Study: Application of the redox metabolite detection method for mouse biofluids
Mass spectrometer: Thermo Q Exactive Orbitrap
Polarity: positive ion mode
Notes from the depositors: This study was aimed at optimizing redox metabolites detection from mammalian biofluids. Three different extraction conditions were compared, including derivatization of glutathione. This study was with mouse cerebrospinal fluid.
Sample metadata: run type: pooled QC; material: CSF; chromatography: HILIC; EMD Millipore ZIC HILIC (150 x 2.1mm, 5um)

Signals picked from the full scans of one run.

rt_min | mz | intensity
19.05 | 98.984 | 3.5e4
19.10 | 422.864 | 5.5e4
19.12 | 135.101 | 5.6e5
19.12 | 196.967 | 6.4e4
19.17 | 139.018 | 6.4e4
19.20 | 400.856 | 6.5e4
19.22 | 202.933 | 3.3e4
19.25 | 362.897 | 1.2e5
19.25 | 300.897 | 4.5e4
19.27 | 135.101 | 5.7e5
19.27 | 366.868 | 4.9e4
19.30 | 268.893 | 1.5e5
19.30 | 226.936 | 9.7e4
19.30 | 242.914 | 9.5e4
19.30 | 292.908 | 8.7e4
19.30 | 322.879 | 5.0e4
19.32 | 140.971 | 2.4e5
19.37 | 414.849 | 1.1e5
19.37 | 480.820 | 4.8e4
19.42 | 128.958 | 4.3e4
19.45 | 332.900 | 3.9e4
19.45 | 236.922 | 3.5e4
19.45 | 316.188 | 3.4e4
19.47 | 464.843 | 3.8e4
19.50 | 128.953 | 6.8e6
19.50 | 738.810 | 5.1e4
19.50 | 692.748 | 4.0e4
19.50 | 412.866 | 3.7e4
19.50 | 583.809 | 3.6e4
19.52 | 378.879 | 7.1e4
19.52 | 454.842 | 6.4e4
19.52 | 235.921 | 6.0e4
19.52 | 130.958 | 5.5e4
19.52 | 623.827 | 4.0e4
19.52 | 550.837 | 3.3e4
19.55 | 252.928 | 1.9e5
19.55 | 652.756 | 7.0e4
19.55 | 586.785 | 6.9e4
19.55 | 128.949 | 5.2e4
19.55 | 690.762 | 3.5e4
19.57 | 508.846 | 1.5e5
19.57 | 380.899 | 4.5e4
19.57 | 626.788 | 4.2e4
19.60 | 128.953 | 6.9e6
19.60 | 584.799 | 7.6e4
19.60 | 665.819 | 5.7e4
19.60 | 341.885 | 4.4e4
19.60 | 590.807 | 4.0e4
19.60 | 711.754 | 3.9e4
19.60 | 749.799 | 3.6e4
19.60 | 516.816 | 3.4e4
19.62 | 168.946 | 9.4e5
19.62 | 552.810 | 4.0e5
19.62 | 354.895 | 7.4e4
19.62 | 398.884 | 6.9e4
19.62 | 418.871 | 6.9e4
19.62 | 487.840 | 6.0e4
19.62 | 524.836 | 4.7e4
19.62 | 526.882 | 4.5e4
19.62 | 276.914 | 3.8e4
19.65 | 234.917 | 2.1e6
19.65 | 424.863 | 2.3e5
19.65 | 208.938 | 2.3e5
19.65 | 636.793 | 1.8e5
19.65 | 570.846 | 1.1e5
19.65 | 804.757 | 8.2e4
19.65 | 464.882 | 7.8e4
19.65 | 128.949 | 5.8e4
19.65 | 760.791 | 5.2e4
19.65 | 594.800 | 4.5e4
19.65 | 98.984 | 4.4e4
19.65 | 496.819 | 3.9e4
19.65 | 645.809 | 3.7e4
19.65 | 625.794 | 3.7e4
19.67 | 676.809 | 9.5e4
19.67 | 698.764 | 8.0e4
19.67 | 612.836 | 3.4e4
19.70 | 447.849 | 4.3e4
19.72 | 592.801 | 1.7e5
19.72 | 530.829 | 1.6e5
19.72 | 499.827 | 6.2e4
19.72 | 498.830 | 6.0e4
19.72 | 826.738 | 5.8e4
19.72 | 551.812 | 5.3e4
19.72 | 581.837 | 5.3e4
19.72 | 478.838 | 4.7e4
19.72 | 561.827 | 4.3e4
19.72 | 696.818 | 3.7e4
19.75 | 168.946 | 9.0e5
19.75 | 380.874 | 7.4e5
19.75 | 592.827 | 1.3e5
19.75 | 720.774 | 9.5e4
19.75 | 541.818 | 6.6e4
19.75 | 312.907 | 6.5e4
19.75 | 531.816 | 6.5e4
19.75 | 444.851 | 5.3e4
19.75 | 519.838 | 4.5e4
19.75 | 637.778 | 3.8e4
19.75 | 667.792 | 3.7e4
19.75 | 604.793 | 3.5e4
19.77 | 128.953 | 7.2e6
19.77 | 274.910 | 1.8e6
19.77 | 340.881 | 1.0e6
19.77 | 486.838 | 3.7e5
19.77 | 318.899 | 2.8e5
19.77 | 402.882 | 2.3e5
19.77 | 358.892 | 1.6e5
19.77 | 314.902 | 1.6e5
19.77 | 486.864 | 1.0e5
19.77 | 420.866 | 9.0e4
19.77 | 764.737 | 7.8e4
19.77 | 484.843 | 7.2e4
19.77 | 742.755 | 6.1e4
19.77 | 466.841 | 4.3e4
19.77 | 603.818 | 4.3e4
19.77 | 656.801 | 4.1e4
19.80 | 446.845 | 6.5e5
19.80 | 658.773 | 1.8e5
19.80 | 614.810 | 1.4e5
19.80 | 296.917 | 1.4e5
19.80 | 484.895 | 1.4e5
19.80 | 286.928 | 1.4e5
19.80 | 698.791 | 1.0e5
19.80 | 654.828 | 9.7e4
19.80 | 546.793 | 9.7e4
19.80 | 782.772 | 7.8e4
19.80 | 378.904 | 6.6e4
19.80 | 128.958 | 5.5e4
19.80 | 632.846 | 5.3e4
19.80 | 435.854 | 5.1e4
19.80 | 906.773 | 4.1e4
19.80 | 928.755 | 3.4e4
19.82 | 822.792 | 4.8e4
19.82 | 605.791 | 4.6e4
19.82 | 548.865 | 4.2e4
19.82 | 716.828 | 4.0e4
19.82 | 687.800 | 3.4e4
19.85 | 128.949 | 4.6e4
19.90 | 308.885 | 1.6e5
19.90 | 206.943 | 6.8e4
19.90 | 358.879 | 5.3e4
19.93 | 180.964 | 2.4e5
19.93 | 374.857 | 1.2e5
19.93 | 352.899 | 6.6e4
19.93 | 398.872 | 5.5e4
19.93 | 240.930 | 5.4e4
19.95 | 306.902 | 5.8e4
19.95 | 157.083 | 3.6e4
19.98 | 346.894 | 4.9e4
20.00 | 284.920 | 6.6e4
20.03 | 202.933 | 3.7e4
20.05 | 396.848 | 4.8e4
20.08 | 366.868 | 4.0e4
20.10 | 144.927 | 3.6e5
20.13 | 139.018 | 4.4e4
20.15 | 356.855 | 5.0e4
20.15 | 388.850 | 3.9e4
20.18 | 250.891 | 1.1e5
20.23 | 290.884 | 8.0e4
20.33 | 139.018 | 5.9e4
20.35 | 98.984 | 3.6e4
20.45 | 146.925 | 5.4e4
20.45 | 139.018 | 5.1e4
20.53 | 218.895 | 6.4e4
20.55 | 184.920 | 7.2e4
20.58 | 160.901 | 8.4e4
20.68 | 139.018 | 7.0e4
20.81 | 98.984 | 3.3e4
